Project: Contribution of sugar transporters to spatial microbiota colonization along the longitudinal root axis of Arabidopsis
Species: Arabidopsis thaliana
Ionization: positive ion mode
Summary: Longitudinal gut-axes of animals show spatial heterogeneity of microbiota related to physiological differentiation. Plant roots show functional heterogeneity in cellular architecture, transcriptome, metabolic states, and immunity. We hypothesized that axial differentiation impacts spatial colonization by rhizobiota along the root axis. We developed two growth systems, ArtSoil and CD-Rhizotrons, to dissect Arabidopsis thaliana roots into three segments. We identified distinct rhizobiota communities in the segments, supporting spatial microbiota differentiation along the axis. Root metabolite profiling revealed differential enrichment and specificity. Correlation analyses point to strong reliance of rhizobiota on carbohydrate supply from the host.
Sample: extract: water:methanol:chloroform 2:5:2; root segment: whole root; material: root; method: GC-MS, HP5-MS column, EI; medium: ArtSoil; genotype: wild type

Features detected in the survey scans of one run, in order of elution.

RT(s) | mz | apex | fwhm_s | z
806 | 303.149 | 1.2e4 | 1 | -
806 | 240.093 | 3.7e3 | 1 | -
806 | 128.053 | 3.8e4 | 1 | -
806 | 83.060 | 3.7e4 | 2 | -
806 | 140.061 | 3.2e4 | 2 | -
806 | 272.137 | 3.1e4 | 1 | -
806 | 132.033 | 3.0e4 | 2 | -
806 | 112.058 | 3.0e4 | 2 | -
806 | 115.046 | 2.8e4 | 1 | -
806 | 227.139 | 2.7e4 | 1 | -
806 | 76.028 | 2.6e4 | 2 | -
806 | 72.039 | 2.5e4 | 2 | -
806 | 84.044 | 2.5e4 | 2 | -
806 | 216.090 | 2.2e4 | 2 | -
806 | 61.012 | 2.1e4 | 2 | 1
806 | 157.197 | 2.1e4 | 1 | -
806 | 244.140 | 2.0e4 | 1 | -
806 | 172.071 | 1.8e4 | 1 | -
806 | 126.073 | 1.7e4 | 1 | -
806 | 132.072 | 1.6e4 | 2 | -
806 | 228.130 | 1.4e4 | 1 | -
806 | 146.089 | 1.3e4 | 1 | -
806 | 90.073 | 1.2e4 | 2 | -
806 | 98.044 | 1.2e4 | 2 | -
806 | 174.104 | 1.2e4 | 2 | -
806 | 274.145 | 1.1e4 | 2 | -
806 | 100.022 | 1.1e4 | 2 | -
806 | 167.064 | 1.1e4 | 2 | -
806 | 213.090 | 1.1e4 | 1 | -
806 | 211.109 | 1.0e4 | 1 | -
806 | 60.029 | 9.6e3 | 2 | -
806 | 275.133 | 9.5e3 | 2 | -
806 | 86.044 | 9.5e3 | 2 | -
806 | 85.047 | 8.7e3 | 2 | -
806 | 248.142 | 8.3e3 | 1 | -
806 | 162.113 | 8.3e3 | 1 | -
806 | 202.107 | 7.8e3 | 1 | -
806 | 190.088 | 6.0e3 | 2 | -
806 | 186.077 | 5.6e3 | 2 | -
806 | 200.091 | 5.4e3 | 1 | -
806 | 118.049 | 5.0e3 | 1 | -
806 | 304.147 | 4.8e3 | 1 | -
806 | 87.051 | 4.2e3 | 1 | -
806 | 77.025 | 1.8e4 | 3 | -
806 | 141.064 | 9.5e3 | 1 | -
806 | 214.081 | 8.7e3 | 2 | -
806 | 160.074 | 6.9e3 | 2 | -
806 | 102.048 | 5.6e3 | 2 | -
806 | 154.074 | 5.2e3 | 2 | -
806 | 308.959 | 4.6e3 | 2 | -
806 | 206.108 | 4.1e3 | 2 | -
806 | 329.153 | 3.9e3 | 1 | -
806 | 71.031 | 3.8e3 | 2 | -
806 | 176.090 | 3.6e3 | 1 | -
807 | 103.017 | 7.6e3 | 2 | -
807 | 91.058 | 5.7e3 | 2 | -
807 | 70.023 | 4.9e3 | 2 | -
807 | 161.076 | 3.6e3 | 1 | -
807 | 127.055 | 7.3e3 | 1 | -
807 | 221.086 | 2.8e4 | 2 | 1
807 | 117.038 | 2.5e4 | 1 | -
807 | 150.052 | 1.8e4 | 2 | -
807 | 151.039 | 1.4e4 | 2 | -
807 | 270.111 | 7.9e3 | 1 | -
807 | 242.115 | 6.9e3 | 1 | -
807 | 119.032 | 6.7e3 | 2 | -
807 | 105.030 | 5.3e3 | 2 | -
807 | 345.139 | 2.9e4 | 1 | 1
807 | 317.144 | 2.7e4 | 1 | -
807 | 318.150 | 2.6e4 | 1 | -
807 | 163.064 | 2.6e4 | 1 | 1
807 | 113.043 | 2.6e4 | 1 | -
807 | 103.057 | 1.9e4 | 2 | -
807 | 189.081 | 1.9e4 | 1 | -
807 | 255.089 | 1.8e4 | 1 | 1
807 | 435.189 | 1.7e4 | 1 | 1
807 | 215.092 | 1.6e4 | 1 | -
807 | 319.141 | 1.6e4 | 1 | 1
807 | 360.162 | 1.6e4 | 1 | -
807 | 89.042 | 1.5e4 | 3 | -
807 | 291.127 | 1.5e4 | 1 | -
807 | 271.119 | 1.5e4 | 1 | -
807 | 81.035 | 1.4e4 | 1 | -
807 | 101.042 | 1.1e4 | 1 | -
807 | 207.036 | 1.1e4 | 1 | -
807 | 177.076 | 1.1e4 | 1 | -
807 | 175.063 | 7.6e3 | 1 | -
807 | 118.999 | 7.1e3 | 2 | 1
807 | 361.165 | 6.3e3 | 2 | -
807 | 153.066 | 6.0e3 | 1 | -
807 | 69.030 | 5.5e3 | 2 | -
807 | 183.052 | 5.2e3 | 1 | -
807 | 333.151 | 4.8e3 | 1 | 1
807 | 379.166 | 4.6e3 | 1 | 1
807 | 109.033 | 4.6e3 | 1 | -
807 | 125.045 | 3.9e3 | 2 | -
807 | 253.019 | 4.7e3 | 2 | -
810 | 129.070 | 4.8e3 | 1 | -
810 | 217.104 | 3.9e4 | 2 | 1
810 | 333.139 | 1.0e4 | 2 | 1
